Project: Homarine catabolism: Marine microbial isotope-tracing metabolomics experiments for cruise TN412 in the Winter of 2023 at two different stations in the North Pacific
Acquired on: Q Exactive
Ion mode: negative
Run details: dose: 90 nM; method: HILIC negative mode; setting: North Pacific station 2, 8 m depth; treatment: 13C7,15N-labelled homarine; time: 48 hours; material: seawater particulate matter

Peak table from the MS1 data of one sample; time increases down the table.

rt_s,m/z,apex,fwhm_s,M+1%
102,206.559,6.2e4,10,-
102,313.145,5.4e4,9,-
102,72.008,5.3e4,12,-
103,82.029,4.4e5,6,-
103,69.008,1.9e5,4,-
103,99.019,1.6e5,13,-
103,133.040,1.5e5,14,-
103,111.019,1.3e5,7,-
103,151.062,1.1e5,10,-
103,98.035,1.1e5,16,-
103,135.030,1.0e5,6,-
103,235.121,8.4e4,5,-
103,137.046,7.3e4,15,-
103,89.042,6.6e4,5,-
103,115.029,6.2e4,37,-
103,271.086,6.0e4,4,-
103,243.100,6.0e4,16,-
103,356.904,4.2e4,13,-
103,193.073,4.1e4,6,-
104,319.140,3.1e5,9,17
105,183.102,9.7e4,5,-
105,173.023,9.0e4,4,-
105,654.788,5.6e4,23,-
106,61.002,1.4e5,9,-
106,119.048,6.2e4,9,-
107,124.051,4.2e5,9,-
107,95.024,4.1e5,13,-
107,159.067,4.0e5,16,-
107,65.997,3.8e5,13,-
107,108.056,3.5e5,7,-
107,107.024,3.5e5,13,-
107,186.078,3.3e5,16,-
107,96.056,3.3e5,13,-
107,146.071,3.0e5,9,-
107,177.078,2.9e5,8,-
107,162.067,2.8e5,24,-
107,90.009,2.7e5,15,-
107,144.056,2.5e5,15,-
107,173.083,2.5e5,15,-
107,108.019,2.5e5,8,-
107,134.071,2.4e5,18,-
107,121.040,2.4e5,8,-
107,67.029,2.3e5,14,-
107,172.062,2.2e5,14,-
107,149.046,2.1e5,11,-
107,93.008,2.0e5,10,-
107,76.987,1.8e5,12,-
107,160.062,1.7e5,5,-
107,160.051,1.7e5,5,-
107,213.089,1.7e5,7,-
107,200.094,1.6e5,9,-
107,125.035,1.6e5,8,-
107,162.078,1.5e5,9,-
107,135.055,1.5e5,19,-
107,174.078,1.5e5,10,-
107,156.056,1.3e5,7,-
107,123.067,1.3e5,16,-
107,173.046,1.2e5,13,-
107,146.035,1.2e5,16,-
107,190.073,1.2e5,17,-
107,165.077,1.2e5,13,-
107,161.046,1.2e5,12,-
107,137.035,1.2e5,20,-
107,185.083,1.2e5,7,-
107,202.073,1.2e5,34,-
107,191.093,1.1e5,11,-
107,94.040,1.1e5,22,-
107,201.078,9.6e4,8,-
107,95.060,9.4e4,21,-
107,148.062,8.9e4,9,-
107,146.046,8.7e4,13,-
107,188.057,8.2e4,26,-
107,204.089,8.2e4,9,-
107,176.082,8.0e4,33,-
107,179.034,7.9e4,5,-
107,85.040,7.7e4,16,-
107,117.045,7.5e4,41,-
107,196.062,7.4e4,23,-
107,94.004,7.2e4,17,-
107,147.030,7.0e4,17,-
107,93.045,6.9e4,28,-
107,169.051,6.6e4,40,-
107,199.073,6.3e4,14,-
107,125.071,6.1e4,14,-
107,176.046,5.4e4,6,-
107,170.047,5.2e4,5,-
107,137.071,5.1e4,15,-
107,191.057,5.0e4,9,-
107,151.050,4.9e4,5,-
107,176.057,4.5e4,20,-
107,135.044,4.4e4,7,-
107,119.035,4.1e4,10,-
107,223.073,4.0e4,8,-
108,214.968,2.2e5,6,-
108,141.091,4.0e4,7,-
109,160.084,7.9e4,7,-
109,230.105,7.6e4,16,-
109,165.019,6.8e4,8,-
109,112.051,5.8e4,9,-
109,115.050,4.4e4,16,-
109,135.970,4.1e4,7,-
110,160.087,7.8e4,8,-
110,368.884,7.4e4,11,-
110,116.034,4.1e4,8,-
111,123.970,6.3e4,15,-
111,114.935,5.5e4,14,-
112,89.013,1.7e5,34,-
112,129.091,1.0e5,7,-
112,188.094,9.0e4,37,-
112,117.020,8.8e4,30,-
112,109.051,8.2e4,19,-
112,121.059,8.0e4,12,-
112,139.050,7.3e4,23,-
112,187.073,6.4e4,34,-
112,146.054,6.2e4,26,-
112,159.007,4.8e4,7,-
112,93.028,4.5e4,6,-
112,201.089,4.4e4,11,-
112,178.062,4.1e4,6,-
112,131.043,4.1e4,12,-
112,80.916,4.1e4,30,-
112,139.062,3.9e4,11,-
113,197.082,9.4e4,8,-
113,151.039,5.0e4,15,-
113,483.948,4.6e4,6,-
114,61.004,5.4e4,23,-
114,138.030,8.3e4,16,-
114,71.013,6.1e4,18,-
114,115.039,5.0e4,23,-
115,129.091,3.1e5,6,-
116,201.149,5.7e4,5,-
116,95.975,4.1e4,5,-
117,242.176,8.5e4,7,-
117,100.000,4.1e4,10,-
118,171.102,2.4e5,17,-
118,145.086,1.1e5,5,-
119,112.984,8.8e4,8,-
119,135.044,8.2e4,8,-
119,368.384,6.8e4,33,-
119,283.630,4.1e4,16,-
120,61.017,1.5e5,8,-
120,238.128,5.4e4,9,-
120,473.283,4.3e4,46,-
121,96.976,4.1e4,15,-
122,61.027,8.7e4,39,-
122,199.073,6.1e4,20,-
122,189.089,4.4e4,8,-
124,227.092,5.4e4,7,-
124,78.918,4.7e4,16,-
124,137.071,4.2e4,8,-
124,224.985,1.4e5,5,-
124,300.182,1.3e5,9,-
124,312.012,1.0e5,122,-
124,179.034,5.8e4,6,-
124,311.169,5.2e4,15,-
124,199.170,5.0e4,39,-
124,121.059,4.5e4,20,-
126,61.017,3.6e5,15,-
126,199.007,8.4e4,7,-
126,169.086,4.2e4,6,-
126,185.976,4.0e4,15,-
127,61.001,2.5e5,11,-
127,154.087,7.8e4,25,-
128,179.038,1.1e5,5,-
128,137.023,9.7e4,6,-
128,193.108,9.2e4,7,-
128,105.055,8.8e4,5,-
128,375.130,5.7e4,12,-
129,66.009,3.7e5,5,-
129,122.035,2.8e5,10,-
129,138.019,9.6e4,9,-
129,140.046,5.1e4,16,-
129,146.024,4.8e4,19,-
129,169.051,4.7e4,20,-
129,71.013,4.6e4,28,-
130,129.055,9.0e4,9,-
130,239.140,5.6e4,34,-
132,63.999,8.2e4,24,-
133,171.011,3.6e5,5,-
133,283.119,7.6e4,10,-
133,151.039,6.6e4,16,-
133,124.971,4.4e4,23,-
133,201.089,4.1e4,10,-
134,74.990,3.8e5,5,-
134,116.927,3.5e5,9,-
134,92.021,2.0e5,5,-
134,214.081,1.7e5,63,-
134,93.018,1.1e5,7,-
134,93.000,1.1e5,5,-
134,305.125,8.1e4,5,-
134,791.741,5.5e4,5,-
134,72.008,5.9e4,43,-
134,108.044,4.2e4,14,-
135,213.043,1.4e5,5,-
135,219.052,6.1e4,4,-
136,131.070,2.8e5,5,-
136,98.955,1.1e5,7,-
136,183.102,9.2e4,10,-
136,124.039,4.8e4,6,-
136,167.960,4.4e4,10,-
